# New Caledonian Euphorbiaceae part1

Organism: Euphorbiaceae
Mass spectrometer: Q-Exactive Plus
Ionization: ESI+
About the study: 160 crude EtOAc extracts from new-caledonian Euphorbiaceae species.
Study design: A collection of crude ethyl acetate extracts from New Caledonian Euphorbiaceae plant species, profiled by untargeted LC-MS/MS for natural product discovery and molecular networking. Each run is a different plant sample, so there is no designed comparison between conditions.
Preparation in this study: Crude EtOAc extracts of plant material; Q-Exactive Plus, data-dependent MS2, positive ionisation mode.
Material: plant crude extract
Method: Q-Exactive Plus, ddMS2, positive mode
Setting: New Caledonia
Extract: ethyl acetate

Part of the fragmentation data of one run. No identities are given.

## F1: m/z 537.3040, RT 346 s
strong (>30%): 537.303
weak (<5%): 125.097 297.108

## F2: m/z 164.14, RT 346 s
strong (>30%): 113.964 164.143
medium (5-30%): 72.938 90.948 131.974
weak (<5%): 81.070 95.086 99.948 100.025 107.085 115.943 119.049 121.101 135.104 147.044

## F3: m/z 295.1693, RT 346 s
strong (>30%): 223.112
medium (5-30%): 67.055 81.070 93.070 95.086 111.081 195.117 224.115 234.104 235.111 237.091 252.115 253.121 277.159 295.170
weak (<5%): 55.019 55.055 69.071 79.055 83.086 107.086 109.101 121.101 133.101 236.116 237.127 251.107 262.135

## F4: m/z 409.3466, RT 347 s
strong (>30%): 81.070 95.086 107.086 109.101 121.101 149.132 163.148 175.148 177.164 189.163 203.179 205.159
medium (5-30%): 63.912 69.070 93.070 105.070 119.086 123.117 133.101 135.117 145.101 147.117 159.117 161.132 163.112 187.148 191.179 201.163

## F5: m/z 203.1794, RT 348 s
strong (>30%): 95.086 105.070 109.101 119.086 133.101 147.117 161.132 203.179
medium (5-30%): 55.055 67.055 69.070 81.070 84.960 91.055 93.070 107.086 121.101 123.117 134.105 148.120 175.148
weak (<5%): 57.070 79.055 83.086 120.089 135.117 145.101 160.124

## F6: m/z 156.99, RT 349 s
strong (>30%): 74.938 115.964
medium (5-30%): 92.948 106.992 125.003 133.975
weak (<5%): 97.008 116.973

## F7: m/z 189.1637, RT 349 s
strong (>30%): 119.086 133.101 147.117 189.164
medium (5-30%): 69.070 81.070 95.086 105.070 107.086 161.132
weak (<5%): 55.055 65.976 67.055 83.086 91.054 93.070 109.101 120.089 121.101 121.973 131.086 134.105 143.086 145.101 146.106 148.120 160.123 174.140

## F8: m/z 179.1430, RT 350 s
strong (>30%): 67.055 79.055 81.070 83.050 91.055 93.070 95.086 97.065 105.070 119.086 133.101 155.975 179.143
medium (5-30%): 55.055 69.070 81.034 83.086 95.050 96.938 102.948 107.086 109.065 109.101 111.081 113.096 121.101 135.117 161.132

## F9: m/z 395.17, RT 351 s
strong (>30%): 98.097 311.117
medium (5-30%): 182.154
weak (<5%): 57.070 64.075 64.079 81.070 96.081 99.100 107.086 187.006 312.119 335.207 395.175

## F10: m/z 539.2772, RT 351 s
strong (>30%): 303.062 317.078 318.086 319.094 539.277
medium (5-30%): 304.069 320.097
weak (<5%): 95.086 275.068 290.093

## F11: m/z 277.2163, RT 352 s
strong (>30%): 79.055 81.070 93.070 95.086 107.086 121.101 135.117 235.169
medium (5-30%): 55.055 57.071 67.055 69.070 71.086 83.086 91.055 99.081 105.070 109.101 119.086 131.086 133.101 147.117 149.132 151.112 161.132 163.148 179.143 277.216

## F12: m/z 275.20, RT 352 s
strong (>30%): 81.070 91.055 93.070 95.086 105.070 107.086 119.086 133.101 145.101 147.117 275.200
medium (5-30%): 55.055 67.055 69.070 79.055 83.086 109.101 117.070 121.101 131.086 135.117 159.117 161.132 173.133 185.132 229.195 257.190 260.119

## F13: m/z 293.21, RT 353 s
strong (>30%): 57.034 67.055 69.070 79.055 81.070 91.055 93.070 95.086 105.070 107.086 109.065 119.086 121.101 131.085 133.101 145.101 147.117 159.117 185.133 219.174 275.200
medium (5-30%): 55.055 83.086 109.101 135.117 161.132 201.164 203.142

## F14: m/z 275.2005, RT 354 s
strong (>30%): 67.055 69.070 79.055 81.070 91.055 93.070 95.086 105.070 107.086 119.086 121.101 133.101 135.117 147.117 159.117 161.132 275.200
medium (5-30%): 55.055 57.034 83.086 109.101 117.070 131.085 145.101 148.120 149.132 185.132 203.143

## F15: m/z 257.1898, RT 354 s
strong (>30%): 145.101 159.117 185.132 257.190
medium (5-30%): 57.034 67.055 81.070 93.070 95.086 105.070 115.964 117.070 119.085 129.070 131.085 133.101 143.086 147.117 157.101 169.101 171.117 173.132 183.117 186.136 197.132 199.147 201.164 239.179

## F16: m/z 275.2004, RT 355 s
strong (>30%): 105.070 119.086 133.101 147.117 275.200
medium (5-30%): 55.055 57.034 67.055 69.070 79.055 81.070 83.086 91.055 93.070 95.086 107.086 117.070 121.101 131.086 145.101 149.096 159.117 161.132 173.132 185.132 203.143 239.179 257.190

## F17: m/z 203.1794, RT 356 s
strong (>30%): 81.070 95.086 105.070 109.101 119.086 133.101 147.117 203.179
medium (5-30%): 69.070 83.086 84.960 91.055 93.070 107.086 116.952 121.101 123.117 148.120 160.124 161.132 162.973 175.148
weak (<5%): 55.055 67.055 79.055 134.962 145.101 159.116

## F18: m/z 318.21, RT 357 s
strong (>30%): 318.209
medium (5-30%): 69.070 78.923 81.070 109.101 199.132 220.938 272.085

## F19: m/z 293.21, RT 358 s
strong (>30%): 57.034 79.055 81.070 83.086 91.055 93.070 95.086 105.070 107.086 109.065 119.086 121.101 131.085 133.101 145.101 147.117 159.117 161.132 173.132 185.132 201.164 203.143 219.174 275.201
medium (5-30%): 67.055 69.070 109.101 221.154

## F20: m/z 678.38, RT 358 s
strong (>30%): 515.319 516.322 678.375
medium (5-30%): 347.094
weak (<5%): 517.325

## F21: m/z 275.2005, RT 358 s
strong (>30%): 67.055 69.070 79.055 81.070 91.055 93.070 95.086 105.070 107.086 119.086 133.101 147.117 275.200
medium (5-30%): 55.055 81.034 83.086 95.049 109.101 117.070 121.101 131.086 135.117 145.101 148.120 151.112 159.117 161.132 185.132

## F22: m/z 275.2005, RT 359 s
strong (>30%): 91.055 105.070 119.086 133.101 147.117 275.200
medium (5-30%): 55.055 57.034 67.055 69.070 79.055 81.070 83.086 93.070 95.086 107.086 109.101 117.070 121.101 131.085 145.101 157.101 159.117 161.132 173.133 185.133 203.143 257.190

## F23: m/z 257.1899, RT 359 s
strong (>30%): 145.101 159.117 185.132 257.190
medium (5-30%): 57.034 67.055 69.071 81.071 95.086 105.070 115.964 117.070 119.086 129.070 131.085 143.086 147.117 157.101 169.101 171.117 173.132 183.117 186.136 197.132 199.148 201.163 233.900 239.179

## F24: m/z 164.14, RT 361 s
strong (>30%): 113.964 164.143
medium (5-30%): 72.938 90.948 131.974
weak (<5%): 81.070 89.940 93.070 95.049 99.948 100.025 107.086 115.943 121.101 133.954 135.104

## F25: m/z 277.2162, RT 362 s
strong (>30%): 67.055 79.055 81.070 93.070 95.086 107.086 121.101 135.117 137.060
medium (5-30%): 55.055 69.071 81.034 83.086 91.055 95.049 97.101 105.070 109.065 109.101 111.044 119.086 133.101 147.117 149.132 161.132 163.148 198.969 277.216

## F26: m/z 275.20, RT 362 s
strong (>30%): 91.055 105.070 119.086 133.101 147.117 196.974 275.200
medium (5-30%): 55.055 67.055 69.070 79.055 81.070 83.086 93.070 95.086 107.086 109.101 117.070 121.101 131.085 145.101 148.120 159.117 161.132 173.133 214.985 219.990 257.190

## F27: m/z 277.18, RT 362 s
strong (>30%): 93.070 137.060
medium (5-30%): 55.055 67.055 69.070 79.055 81.034 81.070 83.086 91.055 95.050 95.086 105.070 107.086 109.065 109.101 111.044 119.086 121.101 133.101 135.117 147.117 149.132 161.132
weak (<5%): 83.050 138.063 161.096 198.970

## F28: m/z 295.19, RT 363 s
strong (>30%): 55.055 67.055 69.070 79.055 81.034 81.070 91.055 93.070 95.049 95.086 105.070 107.086 109.101 121.101 133.101 137.060 147.117 151.112 161.132 277.216
medium (5-30%): 57.071 83.050 83.086 97.101 109.065 119.086 125.096 135.117

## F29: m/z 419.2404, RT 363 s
strong (>30%): 317.172 318.176
medium (5-30%): 137.060 235.977 253.987 335.183
weak (<5%): 107.086 111.044 138.063 319.179 336.184

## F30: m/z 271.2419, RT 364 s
strong (>30%): 81.070 93.070 95.086 107.086 109.101 121.101 123.117 133.101 135.117 147.117 149.132 161.132 175.148 189.164 215.179 271.242
medium (5-30%): 67.055 69.070 105.070 119.086 137.132 145.101 159.117 163.148 173.132 187.148 201.164 229.195
